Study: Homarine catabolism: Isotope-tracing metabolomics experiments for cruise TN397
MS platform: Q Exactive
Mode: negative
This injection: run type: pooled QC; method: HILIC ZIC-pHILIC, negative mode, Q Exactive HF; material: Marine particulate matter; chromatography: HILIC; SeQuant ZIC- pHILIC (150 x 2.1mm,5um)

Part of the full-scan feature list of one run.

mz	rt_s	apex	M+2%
91.0290	305	1.8e6	-
61.0174	305	6.3e5	-
132.0558	306	1.1e6	-
61.9871	310	4.7e6	-
96.9687	310	7.6e5	-
134.0463	311	1.5e6	-
61.9871	315	4.6e6	-
109.0396	316	1.4e6	-
89.0233	319	4.5e6	-
61.9871	320	4.3e6	-
96.9687	320	7.7e5	-
93.0002	320	5.6e5	-
109.0397	321	1.6e6	-
61.0173	322	5.9e5	-
61.9871	323	4.1e6	-
91.0290	325	1.8e6	-
80.9640	327	8.9e5	-
61.9871	328	4.6e6	-
96.9687	328	8.5e5	-
61.0168	329	1.0e6	-
83.0239	339	3.4e6	-
91.0290	339	1.8e6	-
120.0557	339	8.8e5	-
68.0130	339	8.8e5	-
66.0085	339	7.5e5	-
121.0509	339	6.6e5	-
91.0290	345	2.0e6	-
132.0558	345	1.1e6	-
121.0509	345	6.9e5	-
61.9871	354	4.3e6	-
91.0290	356	1.8e6	-
80.9640	356	9.4e5	-
91.0290	360	1.3e6	-
61.0166	362	8.0e5	-
91.0290	365	1.6e6	-
132.0558	365	1.1e6	-
61.0166	368	7.2e5	-
91.0290	373	1.9e6	-
139.0583	379	9.2e5	-
80.9640	379	7.9e5	-
106.0400	386	2.2e7	2
107.0352	386	9.8e6	-
83.0239	386	7.7e6	-
61.9871	386	6.6e6	-
109.0397	386	4.7e6	-
82.0399	386	4.5e6	-
91.0290	386	3.7e6	2
121.0509	386	3.0e6	-
132.0558	386	2.9e6	2
145.0511	386	2.5e6	6
120.0557	386	1.8e6	7
133.0510	386	1.8e6	-
134.0350	386	1.7e6	-
66.0085	386	1.6e6	-
124.0506	386	1.5e6	-
118.0400	386	1.5e6	-
131.0354	386	1.5e6	-
81.0447	386	1.4e6	-
136.0507	386	1.4e6	-
122.0349	386	1.3e6	-
163.0618	386	1.3e6	-
148.0508	386	1.3e6	-
68.0130	386	1.2e6	-
147.0668	386	1.2e6	-
105.0447	386	1.1e6	-
135.0667	386	1.0e6	-
111.0553	386	1.0e6	-
95.0240	386	9.5e5	-
150.0664	386	9.4e5	-
123.0554	386	9.3e5	-
130.0401	386	9.0e5	-
157.0512	386	8.9e5	-
97.0396	386	8.8e5	-
159.0669	386	8.3e5	-
175.0619	386	8.0e5	-
108.0556	386	8.0e5	-
110.0349	386	7.8e5	-
171.0670	386	7.5e5	-
90.0086	386	7.2e5	-
162.0666	386	6.7e5	-
108.0193	386	6.4e5	-
177.0775	386	6.4e5	-
138.0664	386	6.2e5	-
149.0461	386	5.5e5	-
84.0192	386	5.4e5	-
80.9640	399	1.0e6	-
61.0165	400	6.8e5	-
80.9640	402	1.0e6	-
96.9687	402	6.8e5	-
61.0174	402	6.1e5	-
91.0290	408	1.3e6	-
92.0243	408	1.1e6	-
130.0864	423	6.8e5	-
109.0396	424	1.6e6	-
124.9904	424	1.7e7	4
61.0167	425	7.4e5	-
128.0343	428	5.7e6	-
96.9687	428	6.8e5	-
109.0397	432	1.1e6	-
91.0290	432	1.1e6	-
107.0353	447	7.1e6	-
83.0239	447	4.4e6	-
61.9871	447	4.2e6	-
109.0397	447	3.3e6	-
82.0399	447	2.8e6	-
121.0510	447	2.5e6	-
91.0290	447	2.3e6	-
132.0558	447	2.2e6	-
145.0511	447	1.8e6	-
66.0085	447	1.3e6	-
134.0351	447	1.2e6	-
131.0354	447	1.1e6	-
133.0510	447	1.1e6	-
68.0130	447	1.0e6	-
136.0507	447	1.0e6	-
148.0508	447	9.7e5	-
120.0557	447	9.5e5	-
122.0350	447	8.9e5	-
163.0618	447	8.8e5	-
118.0400	447	8.5e5	-
124.0506	447	7.4e5	-
95.0240	447	7.3e5	-
123.0554	447	6.9e5	-
150.0665	447	6.8e5	-
135.0667	447	6.7e5	-
159.0669	447	6.4e5	-
147.0668	447	6.2e5	-
175.0619	447	6.2e5	-
97.0396	447	5.8e5	-
157.0512	447	5.7e5	-
171.0670	447	5.5e5	-
61.0166	450	7.2e5	-
80.9640	451	7.6e5	-
107.0353	454	5.1e6	-
109.0397	454	2.5e6	-
121.0509	454	1.5e6	-
145.0512	454	1.1e6	-
133.0511	454	8.7e5	-
134.0350	454	8.3e5	-
118.0400	454	7.9e5	-
148.0508	454	7.7e5	-
131.0354	454	7.6e5	-
122.0350	454	5.9e5	-
163.0618	454	5.9e5	-
124.0507	454	5.6e5	-
147.0668	454	5.5e5	-
61.0166	458	7.0e5	-
96.9687	463	7.7e5	-
75.0076	464	1.5e6	-
61.9871	467	3.2e6	-
80.9157	467	5.7e5	-
96.9687	472	8.9e5	-
166.0536	473	2.4e6	-
178.0715	481	1.1e6	-
61.0174	481	9.0e5	-
116.0707	481	7.6e5	-
61.0006	488	7.6e5	-
107.0353	490	5.6e6	-
109.0397	490	2.9e6	-
61.9871	490	2.7e6	-
132.0558	490	2.4e6	-
91.0290	490	2.1e6	-
121.0510	490	2.0e6	-
145.0511	490	1.9e6	-
82.0399	490	1.7e6	-
133.0511	490	1.3e6	-
131.0354	490	1.3e6	-
120.0557	490	1.2e6	-
148.0508	490	1.0e6	-
134.0350	490	9.8e5	-
61.0166	490	8.9e5	-
118.0401	490	8.8e5	-
130.0401	490	8.5e5	-
163.0619	490	7.8e5	-
171.0670	490	7.7e5	-
66.0085	490	7.6e5	-
159.0668	490	7.5e5	-
122.0350	490	7.4e5	-
157.0512	490	7.1e5	-
136.0507	490	6.8e5	-
150.0665	490	6.6e5	-
124.0507	490	6.6e5	-
147.0667	490	6.2e5	-
123.0554	490	6.1e5	-
90.0086	490	5.8e5	-
175.0619	490	5.6e5	-
61.9952	491	8.2e6	-
62.9961	491	6.2e6	-
80.9157	494	4.8e7	-
78.9177	494	3.9e7	-
142.9164	494	3.3e6	-
140.9184	495	3.6e6	-
61.0175	495	6.0e5	-
65.0133	497	9.9e5	-
105.0447	497	7.2e5	-
61.9871	499	2.1e6	-
155.0012	503	1.8e6	-
96.9687	506	1.1e6	-
254.8822	510	7.6e5	-
61.0165	513	9.3e5	-
